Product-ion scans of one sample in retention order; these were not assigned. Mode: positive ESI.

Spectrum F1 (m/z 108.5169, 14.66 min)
```text
98.014 Th / 999
106.013 Th / 253
88.002 Th / 165
96.011 Th / 118
105.055 Th / 66
98.128 Th / 61
98.951 Th / 54
105.997 Th / 47
```

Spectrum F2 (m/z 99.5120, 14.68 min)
```text
97.009 Th / 999
88.004 Th / 325
98.005 Th / 173
89.002 Th / 95
78.997 Th / 58
87.003 Th / 41
```

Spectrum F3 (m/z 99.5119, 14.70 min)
```text
97.009 Th / 999
87.004 Th / 636
96.009 Th / 410
88.004 Th / 373
98.005 Th / 259
89.000 Th / 70
```

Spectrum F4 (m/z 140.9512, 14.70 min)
```text
140.951 Th / 999
98.975 Th / 181
116.990 Th / 85
130.962 Th / 73
118.941 Th / 66
117.936 Th / 62
84.960 Th / 60
128.952 Th / 57
131.954 Th / 49
126.043 Th / 45
134.998 Th / 43
117.976 Th / 32
124.952 Th / 31
108.955 Th / 29
123.956 Th / 28
131.975 Th / 28
136.993 Th / 28
126.974 Th / 27
128.985 Th / 27
132.959 Th / 26
99.949 Th / 25
103.948 Th / 25
112.960 Th / 24
97.930 Th / 22
113.963 Th / 22
119.952 Th / 21
114.947 Th / 20
122.957 Th / 19
```

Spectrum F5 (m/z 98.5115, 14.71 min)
```text
96.009 Th / 999
87.004 Th / 915
88.005 Th / 167
97.009 Th / 149
77.998 Th / 46
86.010 Th / 44
```

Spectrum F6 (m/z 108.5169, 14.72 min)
```text
87.004 Th / 999
96.010 Th / 659
86.007 Th / 133
77.997 Th / 72
```

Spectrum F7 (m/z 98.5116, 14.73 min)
```text
87.004 Th / 999
96.009 Th / 982
97.009 Th / 144
88.004 Th / 89
77.997 Th / 51
```

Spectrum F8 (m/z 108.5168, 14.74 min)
```text
96.008 Th / 999
87.004 Th / 991
86.005 Th / 107
99.013 Th / 97
78.000 Th / 87
105.019 Th / 64
95.010 Th / 51
```

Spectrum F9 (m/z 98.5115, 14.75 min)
```text
87.004 Th / 999
96.009 Th / 872
97.009 Th / 259
77.998 Th / 177
88.003 Th / 96
95.011 Th / 94
88.023 Th / 52
90.946 Th / 40
```

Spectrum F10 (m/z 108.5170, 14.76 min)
```text
96.009 Th / 999
87.003 Th / 891
106.033 Th / 258
95.009 Th / 176
86.005 Th / 155
77.998 Th / 94
105.013 Th / 58
99.946 Th / 49
97.015 Th / 41
100.989 Th / 41
```

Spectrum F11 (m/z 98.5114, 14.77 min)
```text
96.009 Th / 999
87.003 Th / 946
97.009 Th / 208
77.998 Th / 148
88.003 Th / 69
90.948 Th / 64
88.023 Th / 62
86.006 Th / 50
```

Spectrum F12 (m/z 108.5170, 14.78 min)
```text
87.004 Th / 999
96.009 Th / 723
86.005 Th / 139
105.016 Th / 130
78.000 Th / 113
90.946 Th / 108
99.946 Th / 99
95.010 Th / 93
97.028 Th / 71
91.891 Th / 55
97.952 Th / 51
94.012 Th / 47
106.033 Th / 47
```

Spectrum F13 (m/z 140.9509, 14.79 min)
```text
140.951 Th / 999
116.986 Th / 294
98.975 Th / 283
118.031 Th / 172
134.997 Th / 152
97.966 Th / 143
125.962 Th / 129
124.950 Th / 102
132.944 Th / 91
118.941 Th / 82
114.982 Th / 68
112.952 Th / 63
113.963 Th / 59
117.942 Th / 57
85.944 Th / 52
131.975 Th / 52
136.007 Th / 52
136.980 Th / 45
83.930 Th / 39
131.947 Th / 39
90.947 Th / 34
```

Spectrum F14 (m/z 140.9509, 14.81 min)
```text
140.949 Th / 999
98.975 Th / 169
118.940 Th / 86
116.982 Th / 84
102.947 Th / 76
131.972 Th / 76
102.964 Th / 62
130.034 Th / 58
135.000 Th / 58
129.947 Th / 54
99.926 Th / 51
126.964 Th / 51
75.953 Th / 49
96.972 Th / 49
100.942 Th / 49
128.950 Th / 47
113.960 Th / 45
123.955 Th / 43
97.967 Th / 37
99.951 Th / 35
90.949 Th / 33
108.894 Th / 33
88.931 Th / 31
114.939 Th / 31
131.949 Th / 27
```

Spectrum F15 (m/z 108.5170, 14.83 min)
```text
96.009 Th / 999
87.005 Th / 851
106.034 Th / 782
97.030 Th / 357
77.999 Th / 271
98.014 Th / 211
86.010 Th / 191
97.986 Th / 106
90.905 Th / 91
95.011 Th / 86
105.011 Th / 77
90.948 Th / 66
87.072 Th / 63
99.949 Th / 54
```

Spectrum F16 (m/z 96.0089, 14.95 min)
```text
87.004 Th / 999
96.009 Th / 339
88.004 Th / 73
77.999 Th / 64
90.947 Th / 52
86.005 Th / 51
89.002 Th / 41
```

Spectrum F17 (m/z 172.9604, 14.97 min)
```text
90.946 Th / 999
90.902 Th / 306
149.960 Th / 275
167.971 Th / 254
132.958 Th / 226
84.960 Th / 167
113.963 Th / 129
74.931 Th / 125
155.970 Th / 125
148.975 Th / 118
150.964 Th / 118
101.944 Th / 108
170.972 Th / 101
125.960 Th / 94
151.980 Th / 94
88.949 Th / 90
107.947 Th / 90
131.929 Th / 87
133.950 Th / 87
99.951 Th / 84
128.949 Th / 80
104.005 Th / 77
135.039 Th / 77
113.949 Th / 73
141.958 Th / 73
153.990 Th / 73
112.945 Th / 70
108.952 Th / 66
```

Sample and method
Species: Citrus medica
Mass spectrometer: maXis 4G
Study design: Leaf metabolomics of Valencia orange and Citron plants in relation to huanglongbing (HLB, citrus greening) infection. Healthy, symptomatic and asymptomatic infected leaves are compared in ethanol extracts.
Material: leaf
Strain: Citron
Extract: ethanol
Study: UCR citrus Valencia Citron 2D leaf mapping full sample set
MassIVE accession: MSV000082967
